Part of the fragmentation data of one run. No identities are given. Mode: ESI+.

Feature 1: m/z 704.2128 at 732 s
669.188, 100
447.108, 46
445.059, 28
686.500, 23
371.193, 20
687.544, 15
373.117, 14
431.295, 13
644.036, 13
446.166, 10
429.209, 10
521.200, 9
685.435, 9
281.182, 8
653.192, 8
223.027, 8
668.095, 7
646.373, 7
372.251, 5
355.179, 5
299.012, 5
695.591, 5
184.084, 5
645.047, 5
629.399, 4
224.074, 4
227.964, 4

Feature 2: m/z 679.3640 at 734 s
661.514, 100
662.581, 54
619.314, 38
621.351, 35
549.386, 33
635.412, 18
591.340, 17
493.410, 16
505.160, 15
363.281, 14
379.401, 14
603.348, 13
535.228, 13
335.300, 13
465.272, 13
605.323, 12
507.334, 12
437.204, 12
421.354, 11
633.522, 11
473.324, 10
491.394, 10
403.440, 10
531.332, 9
495.264, 9
563.463, 9
435.296, 9
559.299, 9
519.138, 9
351.274, 9
644.493, 9
659.278, 9
575.561, 8
620.311, 8
361.301, 7
548.393, 7

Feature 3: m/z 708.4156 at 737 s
621.364, 100
690.576, 49
691.480, 47
673.261, 38
578.472, 15
648.433, 13
631.609, 12
649.890, 12
478.315, 11
645.457, 11
665.251, 11
593.383, 10
439.281, 9
608.499, 9
678.320, 9
401.137, 9
622.333, 9
617.503, 8
444.343, 8
251.198, 8
263.291, 7
610.683, 7
663.708, 7
417.142, 7
364.200, 7
195.055, 7
377.212, 7
232.010, 7
601.398, 7
536.516, 6
505.478, 6
413.151, 6
535.195, 6
657.277, 6
504.533, 6
552.327, 6

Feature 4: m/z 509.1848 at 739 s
453.078, 100
223.027, 12
279.107, 8

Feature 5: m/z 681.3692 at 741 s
622.432, 100
621.414, 36
663.679, 25
639.393, 12
663.021, 10
593.529, 8
501.702, 8
500.611, 8
651.456, 6
475.396, 6
623.532, 6
551.359, 6
577.391, 5
509.382, 5
379.033, 4
502.582, 4
340.709, 4
518.744, 4
503.605, 4
519.695, 4
407.342, 4

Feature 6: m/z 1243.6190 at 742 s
622.382, 100
623.354, 61
621.331, 60

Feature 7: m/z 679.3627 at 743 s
661.551, 100
275.164, 89
621.039, 58
379.261, 57
435.279, 54
345.234, 46
295.238, 43
437.250, 34
209.178, 28
213.165, 19
558.908, 17
197.145, 16
623.249, 10

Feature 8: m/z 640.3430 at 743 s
623.476, 100
584.352, 18
434.149, 17
622.602, 11
311.270, 6
605.459, 6
387.313, 5
433.306, 5
580.291, 4
388.272, 4

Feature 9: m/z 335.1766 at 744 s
279.095, 100
243.175, 45
271.167, 25
223.020, 25
317.255, 13
277.286, 11
281.219, 11
215.112, 6
205.214, 5
305.193, 5

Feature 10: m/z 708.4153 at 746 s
621.344, 100
690.334, 56
673.501, 50
691.448, 46
663.566, 32
406.392, 31
619.516, 30
407.226, 23
648.160, 23
519.382, 17
524.450, 16
435.693, 14
679.942, 14
318.351, 14
603.384, 14
521.043, 13
585.352, 13
578.435, 13
503.561, 13
622.547, 13
674.540, 12
665.182, 12
559.715, 11
694.203, 10
646.734, 9
423.521, 9
550.372, 9
662.555, 9
405.314, 9
605.492, 9
650.620, 9
504.449, 9
229.182, 8
438.292, 8
401.318, 8
436.462, 8

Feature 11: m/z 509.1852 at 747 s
453.126, 100
223.033, 11
279.063, 8

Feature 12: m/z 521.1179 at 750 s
503.350, 100
281.106, 91
299.093, 67
502.566, 66
223.069, 65
297.088, 49
504.382, 28
461.266, 14
433.319, 7
207.118, 6
407.251, 6
225.130, 5
463.331, 5
475.380, 5
391.437, 4
477.301, 4

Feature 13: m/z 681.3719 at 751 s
663.679, 100
551.317, 97
500.557, 86
621.274, 73
622.375, 70
501.564, 65
673.024, 60
518.614, 55
623.482, 48
593.427, 43
451.255, 32
662.892, 31
519.606, 29
423.228, 25
495.419, 24
437.377, 24
607.507, 24
664.656, 23
479.352, 22
477.319, 21
502.449, 21
583.335, 21
325.120, 20
379.209, 20
337.282, 20
605.574, 20
467.393, 19
335.323, 19
309.226, 19
481.329, 18
321.218, 18
449.399, 17
311.295, 17
509.446, 17
637.462, 17
549.393, 17

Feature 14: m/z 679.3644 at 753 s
662.477, 100
661.408, 94
549.322, 52
621.429, 35
619.440, 34
591.380, 33
435.426, 25
623.576, 21
533.366, 18
633.628, 18
491.297, 16
335.226, 16
635.686, 15
505.327, 15
445.685, 14
379.299, 13
419.267, 13
565.339, 12
337.221, 11
649.051, 11
521.337, 11
647.545, 11
325.322, 10
465.236, 10
594.531, 10
349.214, 10
563.274, 10
479.033, 10
467.202, 10
392.430, 9
449.292, 9
295.185, 9
365.209, 9
579.385, 9
447.313, 9
618.765, 9

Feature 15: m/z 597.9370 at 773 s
580.493, 100
581.484, 32
579.405, 10
538.126, 10
537.471, 9
539.381, 5
467.297, 5
509.355, 4

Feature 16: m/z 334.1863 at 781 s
317.147, 100
316.270, 57
101.109, 34
169.043, 31
215.173, 23
109.074, 23
274.139, 22
115.131, 22
99.066, 22
157.089, 22
113.107, 21
299.232, 19
298.320, 18
167.147, 17
141.046, 15
204.216, 15
111.130, 10
131.049, 9
243.175, 9
123.110, 9
137.123, 7
165.061, 7
203.117, 7
257.170, 6
210.127, 6
271.231, 6
246.191, 6
195.241, 5
275.035, 5
220.154, 5
267.267, 5
253.259, 5
290.177, 5
234.264, 4
176.018, 4
292.343, 4

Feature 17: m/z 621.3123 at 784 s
565.237, 100
509.159, 13

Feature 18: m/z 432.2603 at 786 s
415.230, 100
416.238, 98
373.213, 30
398.252, 13
375.324, 12
275.180, 12
320.995, 11
345.083, 10
387.287, 10
397.317, 9
323.001, 9
302.983, 8
289.233, 8
424.774, 7
377.161, 6
263.184, 6
319.189, 6
171.110, 6
133.062, 5
279.215, 5
313.242, 5
293.185, 5
382.297, 5
127.167, 5
333.194, 5
233.051, 5
359.442, 5
123.144, 4
154.181, 4
389.286, 4
291.162, 4

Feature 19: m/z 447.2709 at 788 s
431.224, 100
430.355, 44
413.078, 39
318.320, 37
169.126, 30
141.098, 22
99.068, 20
115.127, 20
290.153, 16
371.275, 15
123.039, 14
289.170, 14
388.259, 13
109.118, 13
97.075, 12
113.058, 12
301.321, 11
157.155, 10
139.085, 9
187.118, 9
155.172, 8
101.123, 8
204.218, 8
439.668, 8
381.334, 8
125.089, 7
137.142, 7
403.295, 7
143.101, 6
360.365, 6
432.208, 6
395.330, 6
127.075, 6
171.162, 5
308.203, 5
404.397, 5

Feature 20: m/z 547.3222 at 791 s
529.450, 100
530.360, 45
417.301, 26
487.496, 22
528.533, 21
489.338, 21
459.330, 15
512.331, 11
501.335, 9
357.047, 8
511.559, 8
486.832, 8
269.134, 7
538.306, 7
447.312, 7
503.242, 7
427.268, 7
485.504, 7
473.452, 7
443.289, 7
359.254, 6
471.391, 6
343.336, 6
361.073, 6
389.355, 6
415.097, 5
445.319, 5
515.417, 5
435.435, 5
319.358, 5
295.131, 5
538.979, 4
331.167, 4
536.451, 4
433.436, 4
237.186, 4

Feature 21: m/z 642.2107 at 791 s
355.070, 100
237.079, 54
285.011, 17
359.026, 16
281.052, 14
341.019, 14
299.061, 14
223.063, 9
389.247, 8
267.001, 8
429.098, 7
148.151, 7
241.769, 6
340.132, 6
447.388, 6
251.161, 6
173.160, 6
101.883, 6
98.003, 5
92.907, 5

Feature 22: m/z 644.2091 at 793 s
594.986, 100
373.034, 24
609.119, 21
627.546, 20
371.072, 16
446.928, 16
223.083, 9
357.090, 8
372.071, 8
445.266, 6
626.517, 6
225.040, 4
355.157, 4

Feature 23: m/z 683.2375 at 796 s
665.559, 100
666.532, 96
553.422, 76
623.435, 59
595.135, 48
439.218, 39
625.426, 35
664.697, 33
607.440, 33
381.203, 31
551.337, 25
609.564, 22
253.207, 21
379.076, 21
395.402, 19
653.580, 19
674.294, 19
495.397, 18
481.207, 18
639.283, 17
596.159, 17
337.186, 16
545.538, 16
309.228, 16
323.197, 16
453.106, 15
351.332, 15
321.213, 15
339.412, 15
467.275, 15
647.529, 15
267.163, 15
411.355, 15
637.526, 15
479.349, 15
384.236, 15

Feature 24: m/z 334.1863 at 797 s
317.185, 100
316.234, 72
169.197, 27
171.120, 25
115.116, 25
215.175, 22
99.102, 21
274.226, 21
157.119, 21
149.182, 19
113.073, 17
299.152, 16
111.133, 14
167.178, 14
155.097, 11
271.214, 8
298.295, 7
187.202, 7
165.111, 6
247.278, 6
127.065, 5
243.190, 5
151.091, 5
125.166, 5
130.994, 5
204.212, 4
276.205, 4
275.129, 4
194.158, 4

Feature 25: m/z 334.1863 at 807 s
317.268, 100
316.312, 65
171.054, 44
157.169, 29
101.081, 28
149.065, 23
169.141, 22
276.176, 21
108.998, 19
299.238, 19
274.266, 18
113.013, 17
204.155, 16
115.109, 15
139.087, 14
167.045, 14
122.992, 11
215.120, 10
111.120, 10
243.216, 8
131.145, 8
241.235, 8
289.234, 7
306.305, 7
290.183, 7
155.135, 7
178.119, 7
137.180, 6
81.114, 6
229.179, 6
215.862, 5
187.211, 5
203.214, 5
216.929, 5
225.208, 5
85.082, 5

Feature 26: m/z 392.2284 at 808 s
392.230, 100
149.019, 98
280.257, 89
375.290, 78
150.053, 49
279.191, 48
374.319, 46
113.115, 32
167.026, 27
157.096, 18
99.137, 16
168.074, 14
114.139, 14
262.187, 14
97.124, 12
357.162, 12
332.004, 12
153.089, 8
305.202, 8
301.247, 7
261.049, 7
111.107, 7
127.103, 7
151.118, 7
356.252, 7
169.084, 6
260.248, 6
204.141, 6
334.164, 6
264.150, 6
341.119, 6
179.002, 6
325.263, 5
72.055, 5
346.413, 5
288.292, 5

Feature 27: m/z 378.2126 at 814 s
360.303, 100
361.219, 69
99.124, 60
111.085, 41
115.113, 40
157.060, 33
113.087, 30
123.107, 29
141.109, 29
318.302, 28
97.127, 26
343.112, 24
101.097, 22
95.114, 18
248.214, 18
137.018, 16
336.867, 15
231.159, 15
142.029, 14
85.095, 12
120.967, 8
280.283, 8
290.191, 8
271.213, 8
125.142, 8
311.125, 7
238.199, 7
151.136, 7
135.115, 7
199.018, 7
253.077, 7
159.072, 7
320.354, 7
179.147, 7
319.107, 6
327.211, 6

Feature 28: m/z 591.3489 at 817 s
573.497, 100
574.369, 54
533.295, 30
461.254, 28
531.360, 23
572.784, 18
503.418, 17
517.311, 13
545.493, 11
515.342, 11
491.240, 8
529.302, 8
403.195, 8
555.398, 8
547.463, 8
401.250, 8
497.351, 7
459.308, 7
532.513, 7
285.118, 7
418.162, 7
405.361, 7
556.397, 7
363.172, 7
530.741, 6
447.194, 6
546.569, 6
335.331, 6
355.229, 6
407.305, 6
419.232, 6
387.225, 6
345.240, 6
391.224, 5
327.236, 5
377.199, 5

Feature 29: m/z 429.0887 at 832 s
341.055, 100
358.988, 13

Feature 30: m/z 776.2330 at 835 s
355.070, 100
184.073, 68
341.017, 25
359.029, 20
429.089, 20
223.064, 17
281.051, 17
299.062, 16
285.009, 14
371.097, 14
666.490, 7
415.037, 6
221.087, 6
655.368, 6
297.080, 5
232.170, 5
446.047, 5
681.740, 5
154.924, 5
657.225, 5
126.019, 5
165.860, 5
556.914, 5
373.439, 5
647.873, 5
396.792, 4

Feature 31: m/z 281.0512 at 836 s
263.174, 100
235.170, 19
221.040, 17
245.168, 16
193.193, 11
223.153, 10
123.032, 9
264.321, 8
169.139, 6
203.206, 5
111.137, 5
239.236, 5
179.132, 4

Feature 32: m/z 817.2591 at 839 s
496.393, 100
283.019, 92
799.662, 73
497.459, 69
687.465, 57
557.631, 30
535.538, 28
645.532, 27
729.530, 26
757.705, 26
629.358, 26
798.743, 26
184.112, 22
697.610, 21
696.101, 19
759.418, 19
717.599, 19
800.799, 18
529.370, 16
595.167, 15
555.543, 14
613.438, 13
571.438, 13
369.346, 13
772.945, 13
341.214, 13
757.083, 12
461.162, 12
703.307, 12
325.152, 12
771.811, 11
355.242, 11
573.410, 11
575.651, 10
755.906, 10
457.256, 10

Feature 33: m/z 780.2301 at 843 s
745.263, 100
695.527, 33
744.637, 22
507.143, 15
505.190, 15
373.132, 12
447.218, 11
743.596, 10
449.228, 8
506.214, 8
375.174, 7
357.127, 7
521.267, 7
409.439, 6
448.159, 6
431.169, 6
650.154, 6
523.245, 5
371.196, 5
722.589, 5
762.640, 5
721.567, 4
355.135, 4

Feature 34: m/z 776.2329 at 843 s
355.070, 100
184.074, 23
341.019, 22
281.052, 21
359.029, 20
223.064, 18
429.090, 17
299.061, 17
371.103, 12
149.045, 10
415.035, 10
285.010, 9
225.040, 5
147.066, 5

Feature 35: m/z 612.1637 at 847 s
355.070, 100
281.051, 73
223.064, 54
299.062, 54
225.043, 20
285.010, 14
297.081, 7
207.032, 6
266.999, 5

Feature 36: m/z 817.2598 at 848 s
283.019, 100
184.074, 45
535.472, 31
339.071, 8
613.280, 8
466.900, 7
469.277, 7
494.931, 7
240.077, 6
300.153, 6
543.821, 6
457.828, 6
281.739, 5

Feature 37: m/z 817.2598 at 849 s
799.826, 100
282.992, 85
687.469, 82
496.499, 80
798.996, 62
557.519, 61
535.584, 50
800.717, 49
757.661, 48
773.350, 33
497.503, 30
756.909, 23
517.415, 23
758.869, 22
743.426, 21
759.666, 21
571.364, 20
471.399, 20
785.730, 20
184.090, 19
461.394, 19
697.025, 18
631.505, 18
673.551, 17
555.363, 17
459.272, 16
697.790, 16
385.200, 16
575.389, 16
585.349, 15
695.923, 15
501.395, 14
403.268, 14
685.468, 14
629.486, 14
595.492, 14

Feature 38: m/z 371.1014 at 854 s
285.010, 100
355.070, 75
266.999, 44
281.051, 7
299.061, 6
149.044, 5
268.978, 5

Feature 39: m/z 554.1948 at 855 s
373.107, 100
447.116, 59
371.165, 41
537.392, 33
372.147, 27
536.492, 10
446.140, 8
445.216, 7
221.074, 4

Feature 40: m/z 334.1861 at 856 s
317.253, 100
316.265, 51
101.057, 37
170.979, 31
169.046, 28
157.075, 24
111.126, 22
115.091, 20
274.253, 16
299.257, 16
149.026, 15
113.100, 14
167.171, 13
243.160, 12
292.112, 12
125.122, 11
141.133, 10
218.101, 10
109.131, 10
123.136, 9
131.114, 9
215.216, 9
267.280, 8
220.207, 8
183.087, 7
290.261, 7
187.214, 6
272.281, 6
289.307, 6
139.158, 6
288.206, 5
276.218, 5
281.168, 5
259.081, 5
93.102, 4
155.177, 4

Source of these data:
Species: Homo sapiens
MS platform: LTQ Velos ETD
Method: LC-MS/MS lipidomics positive mode
Material: blood plasma
Clinical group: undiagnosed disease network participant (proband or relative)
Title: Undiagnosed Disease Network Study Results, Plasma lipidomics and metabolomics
